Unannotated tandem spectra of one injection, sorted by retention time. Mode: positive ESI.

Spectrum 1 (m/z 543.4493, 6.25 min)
strong (>30%): 90.057 272.228
medium (5-30%): 183.178 273.231
weak (<5%): 91.060 95.087 109.103 254.217

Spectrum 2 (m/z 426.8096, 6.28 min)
strong (>30%): 90.056 266.183 284.194 310.174 328.184
medium (5-30%): 223.140 241.152 259.163 264.171 267.187 272.226 285.197 302.204 303.208 311.176 329.187 346.198 399.219
weak (<5%): 109.102 183.176 221.127 224.142 239.134 242.154 243.166 254.218 257.142 273.228 282.184 286.192 296.161 320.213 337.219 373.249 400.229

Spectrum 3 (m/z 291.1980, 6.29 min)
strong (>30%): 223.139 241.151 266.181 284.191
medium (5-30%): 81.996 90.058 95.087 97.991 112.034 128.002 142.991 146.011 171.024 217.058 221.123 225.157 235.065 243.161 254.218 259.158 261.176 264.165 267.183 270.172 282.140 283.145 284.156 285.198

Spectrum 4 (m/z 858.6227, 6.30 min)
strong (>30%): 316.188
medium (5-30%): 317.191 758.479
weak (<5%): 757.475 759.483

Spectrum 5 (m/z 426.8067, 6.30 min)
strong (>30%): 90.055 266.181 284.191 302.203 310.171 328.182
medium (5-30%): 136.920 223.140 225.152 241.147 243.171 259.158 267.183 272.223 285.194 286.197 303.206 311.176 329.187 399.221
weak (<5%): 95.086 224.142 239.134 264.167 312.166 342.198 346.194

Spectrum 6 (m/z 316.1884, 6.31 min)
strong (>30%): 316.189
medium (5-30%): 268.299 298.311
weak (<5%): 245.145 272.198 280.304 284.192 296.293

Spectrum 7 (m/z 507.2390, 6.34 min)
strong (>30%): 456.271 456.772 507.239
medium (5-30%): 457.276
weak (<5%): 316.189 337.277 378.152 457.772 491.305 504.728

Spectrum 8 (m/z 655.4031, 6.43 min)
strong (>30%): 655.403
weak (<5%): 133.086

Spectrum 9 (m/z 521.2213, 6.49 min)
strong (>30%): 521.222
medium (5-30%): 339.292 384.174 428.161 459.251
weak (<5%): 89.059 155.010 340.292 460.254 518.332

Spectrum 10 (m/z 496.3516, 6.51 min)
strong (>30%): 184.077
medium (5-30%): 86.098 104.109 125.002 185.080 338.165 380.211 406.193 478.341 496.351
weak (<5%): 166.067 238.109 258.118 313.281 320.154 381.212

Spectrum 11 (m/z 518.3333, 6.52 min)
strong (>30%): 459.261
medium (5-30%): 86.099 89.061 104.109 121.067 133.089 144.077 146.984 149.097 165.094 177.117 233.196 234.200 277.223 313.279 314.284 407.216 451.238 460.262 486.287 495.269 515.299 518.335
weak (<5%): 363.187 516.308

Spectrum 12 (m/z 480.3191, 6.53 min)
strong (>30%): 478.292 478.795
medium (5-30%): 121.067 339.297
weak (<5%): 133.089 155.016 165.094 233.193 308.301 340.301

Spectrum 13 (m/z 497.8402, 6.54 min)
strong (>30%): 89.064 121.070 133.091 184.081 233.200
medium (5-30%): 73.032 102.072 104.111 124.086 125.005 144.083 147.086 149.102 165.098 166.098 177.120 185.084 209.127 221.148 234.203 277.228 338.169 363.194 380.220 406.200 407.223 451.253 495.278

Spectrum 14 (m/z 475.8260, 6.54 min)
strong (>30%): 89.063 121.070 133.091 177.120 233.200 277.229 407.222
medium (5-30%): 73.032 87.048 91.058 93.074 102.071 119.091 122.073 124.085 147.086 149.102 163.119 165.098 199.104 209.126 234.204 278.231 363.193 408.224 451.250 452.252

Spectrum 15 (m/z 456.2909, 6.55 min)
strong (>30%): 121.070 133.091 453.280 453.783 456.289
medium (5-30%): 73.031 89.063 91.058 93.073 102.072 122.074 124.086 147.086 165.098 177.120 233.200 277.229 407.222 451.250 454.284
weak (<5%): 80.058 87.047 103.059 118.083 119.054 119.089 135.087 149.102 166.100 233.080 234.203 277.107 287.158 363.195 431.266 454.784

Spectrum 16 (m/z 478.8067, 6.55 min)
strong (>30%): 89.063 121.070 133.091 233.200 478.805
medium (5-30%): 73.031 80.058 87.048 91.058 93.073 102.072 103.058 119.090 122.073 124.085 135.087 147.086 149.102 150.073 165.098 177.120 234.203 277.227 407.222 451.250 475.798 476.299
weak (<5%): 77.041 119.054 134.095 155.105 163.119 166.100 209.125 363.194 476.800

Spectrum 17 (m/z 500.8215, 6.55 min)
strong (>30%): 89.063 121.070 133.091 233.201
medium (5-30%): 73.032 80.058 87.048 91.058 93.074 102.072 103.058 119.090 122.073 124.085 135.086 147.086 149.102 165.098 177.120 234.204 277.228 497.810 498.311 500.820
weak (<5%): 119.055 131.077 134.095 146.100 150.075 155.105 163.118 166.100 209.125 278.232 407.223 451.249

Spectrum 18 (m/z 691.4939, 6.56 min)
strong (>30%): 89.063 133.091 177.120 233.200 277.229
medium (5-30%): 87.048 121.070 131.076 134.095 147.086 149.102 163.118 165.098 175.105 191.115 209.126 221.148 234.204 259.217 278.232 321.257
weak (<5%): 135.087 148.090 166.101 167.113 178.124 193.130 211.142 235.143 247.217 255.170 265.176 275.249 303.245 579.363 691.494

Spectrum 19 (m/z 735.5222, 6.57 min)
strong (>30%): 89.063 133.091 177.120 233.200 277.229
medium (5-30%): 87.048 121.070 131.076 134.095 147.086 149.102 165.098 175.104 191.115 193.130 209.126 211.142 221.148 234.204 259.217 275.249 278.232 303.246 321.257 735.522
weak (<5%): 135.087 163.119 166.101 167.113 178.124 231.184 235.143 247.217 255.170 265.176 623.391

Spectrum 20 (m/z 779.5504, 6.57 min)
strong (>30%): 89.063 133.091 177.120 233.200 277.229
medium (5-30%): 87.048 121.070 131.076 134.095 147.087 149.102 165.098 175.104 191.115 193.131 209.126 211.142 221.148 234.204 259.217 275.249 278.232 303.245 321.257 779.550
weak (<5%): 135.087 163.119 167.114 178.124 219.132 235.143 247.216 255.170 265.176 309.204 322.260

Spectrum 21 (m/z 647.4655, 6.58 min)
strong (>30%): 89.063 121.070 133.091 165.098 233.200 277.228
medium (5-30%): 87.048 131.076 134.095 147.086 149.102 163.118 175.105 177.120 191.115 209.126 234.204 259.217 278.232 321.257
weak (<5%): 119.054 122.073 135.086 148.090 166.101 167.113 178.124 193.130 211.142 221.148 235.143 247.216 275.249 303.245 535.334 647.465

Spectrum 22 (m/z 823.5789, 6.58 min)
strong (>30%): 89.063 133.091 177.120 233.200 277.228
medium (5-30%): 87.048 121.070 131.075 134.095 147.087 149.102 165.098 175.104 191.115 193.131 209.126 211.142 221.148 234.204 259.217 265.176 275.249 278.232 303.246 321.257 823.578
weak (<5%): 117.096 163.119 167.114 178.123 219.132 235.143 247.216 255.170 309.204 322.260

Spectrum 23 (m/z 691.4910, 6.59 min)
strong (>30%): 89.063 133.091 177.119 233.199 277.227
medium (5-30%): 87.047 121.069 131.075 134.094 147.086 149.102 163.118 165.097 175.104 191.113 209.125 221.147 234.202 259.216 278.231 321.255
weak (<5%): 135.086 148.090 166.101 167.112 178.123 193.129 211.141 231.183 235.142 247.216 265.175 275.248 303.244 579.360 691.490

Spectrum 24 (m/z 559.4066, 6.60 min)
strong (>30%): 89.063 121.069 133.091 165.097 233.199 277.227
medium (5-30%): 147.086 149.102 163.118 177.120 209.125 234.203 278.231
weak (<5%): 87.047 93.073 119.053 119.090 122.073 134.094 135.086 135.122 148.090 159.123 166.101 167.112 191.114 193.130 221.147 259.216 275.248 321.255 447.277

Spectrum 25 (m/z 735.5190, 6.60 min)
strong (>30%): 89.063 133.091 177.119 233.199 277.227
medium (5-30%): 87.047 121.069 131.075 134.094 147.086 149.102 163.118 165.097 175.103 191.114 193.130 209.125 211.141 221.147 234.203 259.216 278.231 303.243 321.255 735.517
weak (<5%): 90.067 135.086 166.101 167.113 178.123 231.183 235.142 247.216 255.169 265.175 275.248

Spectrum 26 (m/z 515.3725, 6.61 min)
strong (>30%): 89.062 121.068 133.089 165.095 233.196 277.224
medium (5-30%): 122.071 135.084 147.084 149.100 163.116 166.098 177.119 209.123 234.200 278.227 403.244
weak (<5%): 87.046 90.065 91.057 93.072 118.081 119.052 119.088 134.093 135.120 148.088 149.136 150.071 159.121 191.112 217.176 259.213 321.251

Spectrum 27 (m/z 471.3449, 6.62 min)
strong (>30%): 89.062 121.068 133.089 147.084 165.095 233.196 277.224
medium (5-30%): 93.072 119.052 119.088 122.071 135.084 149.099 163.116 166.099 177.119 209.123 234.200 278.228 359.216
weak (<5%): 87.046 91.056 103.056 107.088 118.080 134.092 135.120 148.087 149.136 150.071 159.121 210.127 217.176 271.161 315.188 360.219

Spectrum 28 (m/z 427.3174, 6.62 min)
strong (>30%): 121.068 165.095 233.196
medium (5-30%): 89.062 93.072 122.071 133.089 147.084 149.100 166.098 177.129 209.123 234.200 277.224 278.227 315.189
weak (<5%): 91.056 103.057 118.081 119.052 119.088 135.083 135.120 148.087 149.137 150.071 159.121 163.116 217.176 227.133 271.160 316.192

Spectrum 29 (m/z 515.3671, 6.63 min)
strong (>30%): 89.061 121.066 133.088 147.083 165.093 233.194 277.221
medium (5-30%): 122.070 135.083 149.098 163.114 166.097 177.117 209.120 234.197 278.224 403.240
weak (<5%): 87.045 90.064 91.056 93.071 118.079 119.051 119.087 134.091 135.119 148.086 149.135 150.070 159.119 191.109 217.174 259.210 315.185 321.248

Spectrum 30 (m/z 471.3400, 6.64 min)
strong (>30%): 89.061 121.066 133.088 147.082 165.093 233.194 277.221
medium (5-30%): 93.071 122.070 135.082 149.098 163.114 166.097 177.117 209.120 234.197 278.224 359.212
weak (<5%): 90.064 91.055 103.056 107.086 118.079 119.051 119.087 134.091 135.118 148.086 149.134 150.070 159.119 217.174 271.158 315.185 360.217

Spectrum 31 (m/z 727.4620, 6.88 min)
strong (>30%): 727.461
weak (<5%): 133.088

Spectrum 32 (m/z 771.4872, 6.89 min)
strong (>30%): 771.487
weak (<5%): 120.081 133.085 247.209 292.235 768.541

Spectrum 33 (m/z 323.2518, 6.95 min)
strong (>30%): 323.252
medium (5-30%): 113.016 114.023 127.033 264.268
weak (<5%): 82.066 94.064 96.082 101.016 110.097 115.013 115.031 121.100 127.058 128.037 135.117 136.932 141.050 155.063 169.080 183.094 239.156 252.268 265.276

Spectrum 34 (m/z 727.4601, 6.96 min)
strong (>30%): 727.461

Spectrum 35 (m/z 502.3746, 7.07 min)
strong (>30%): 121.065 128.956 133.085 165.089 177.110 209.117 247.204 291.230 461.258 499.330 500.295

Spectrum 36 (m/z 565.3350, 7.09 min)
strong (>30%): 565.337
weak (<5%): 563.361

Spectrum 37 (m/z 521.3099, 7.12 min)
strong (>30%): 521.308
medium (5-30%): 184.073 341.303
weak (<5%): 95.084 128.950 519.324

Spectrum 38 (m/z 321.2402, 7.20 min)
strong (>30%): 321.240
weak (<5%): 113.015

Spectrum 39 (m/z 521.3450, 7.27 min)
strong (>30%): 184.073 521.346
medium (5-30%): 104.106 125.000 343.221 481.369 519.332
weak (<5%): 81.069 185.076 341.306 344.222 447.289 506.362

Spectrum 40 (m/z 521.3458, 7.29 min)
strong (>30%): 184.073 519.331 521.343
medium (5-30%): 86.094 104.107 124.998 128.952 519.837
weak (<5%): 185.130

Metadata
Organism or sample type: Homo sapiens
Acquired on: maXis
Preparation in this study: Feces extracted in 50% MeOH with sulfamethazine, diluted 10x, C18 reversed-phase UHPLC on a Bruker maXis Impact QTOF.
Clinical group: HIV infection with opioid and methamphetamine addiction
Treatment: with buffer
Material: feces
Method: C18 RP-UHPLC, Bruker maXis Impact
Extract: 50% methanol
Title: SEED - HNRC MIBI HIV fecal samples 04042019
